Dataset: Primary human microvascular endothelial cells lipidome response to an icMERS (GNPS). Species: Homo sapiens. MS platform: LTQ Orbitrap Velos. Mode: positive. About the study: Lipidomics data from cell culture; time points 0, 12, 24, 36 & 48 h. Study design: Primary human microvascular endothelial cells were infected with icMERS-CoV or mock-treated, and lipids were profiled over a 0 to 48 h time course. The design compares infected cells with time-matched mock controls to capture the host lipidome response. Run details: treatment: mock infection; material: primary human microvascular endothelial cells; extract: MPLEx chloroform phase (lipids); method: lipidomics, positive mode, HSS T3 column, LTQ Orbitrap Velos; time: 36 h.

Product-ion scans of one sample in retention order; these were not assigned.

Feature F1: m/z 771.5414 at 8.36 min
(395.3661,17) (396.3443,33) (398.3768,17) (679.1281,15) (741.5322,15)
(752.1563,22) (753.4733,31) (754.3917,22) (755.2507,29) (763.3000,100)

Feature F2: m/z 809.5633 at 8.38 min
(398.3221,23) (433.3459,6) (434.2318,22) (749.6085,9) (764.5861,7)
(780.0027,100) (791.6558,29) (792.6548,26) (793.5358,22) (800.8147,19)

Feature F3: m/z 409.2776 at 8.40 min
(123.1215,11) (309.1945,17) (321.1345,12) (335.2784,12) (349.2195,15)
(351.2273,10) (373.2344,12) (391.2848,100) (392.2837,53) (394.3128,22)

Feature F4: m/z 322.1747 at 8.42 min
(236.1556,11) (238.1560,11) (251.1774,19) (263.2452,11) (264.3260,14)
(266.1935,34) (277.3072,11) (303.2845,31) (304.2893,100) (305.2292,69)

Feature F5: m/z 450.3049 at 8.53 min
(348.3372,3) (376.3811,9) (377.2792,13) (390.3625,3) (391.3479,3)
(392.2616,100) (405.2958,5) (431.3375,3) (432.3632,19) (433.2870,28)

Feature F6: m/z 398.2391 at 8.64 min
(324.3040,13) (335.2641,26) (338.2884,20) (340.2836,10) (352.2984,16)
(353.2704,49) (363.3480,24) (366.2986,14) (380.2348,100) (381.2381,88)

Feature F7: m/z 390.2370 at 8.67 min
(223.1022,4) (306.1930,100) (307.1481,16) (362.2920,5) (372.2715,4)

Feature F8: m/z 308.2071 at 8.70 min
(207.1651,100) (224.1511,44) (225.1294,11) (272.2098,3) (290.2572,18)
(291.1766,21)

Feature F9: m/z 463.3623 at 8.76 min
(334.8146,7) (375.3565,4) (376.2888,100) (403.2272,4) (405.3549,5)
(407.0926,12) (413.9057,3) (418.3472,10) (445.3643,26) (446.2353,18)

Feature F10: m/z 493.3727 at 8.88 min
(102.1129,88) (375.1835,10) (380.4034,9) (381.3554,8) (392.2459,100)
(433.2622,9) (435.3410,14) (448.3280,19) (475.3722,40) (476.3148,27)

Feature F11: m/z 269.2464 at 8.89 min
(109.1264,22) (123.1487,24) (127.1190,28) (137.1434,16) (191.2089,11)
(195.1426,63) (213.1241,10) (233.2549,73) (237.1841,25) (251.2176,100)

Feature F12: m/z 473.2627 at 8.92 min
(283.1199,8) (372.2833,9) (387.1684,8) (408.7402,13) (415.2213,6)
(417.3027,7) (425.2545,6) (455.2984,15) (456.2455,12) (464.7685,100)
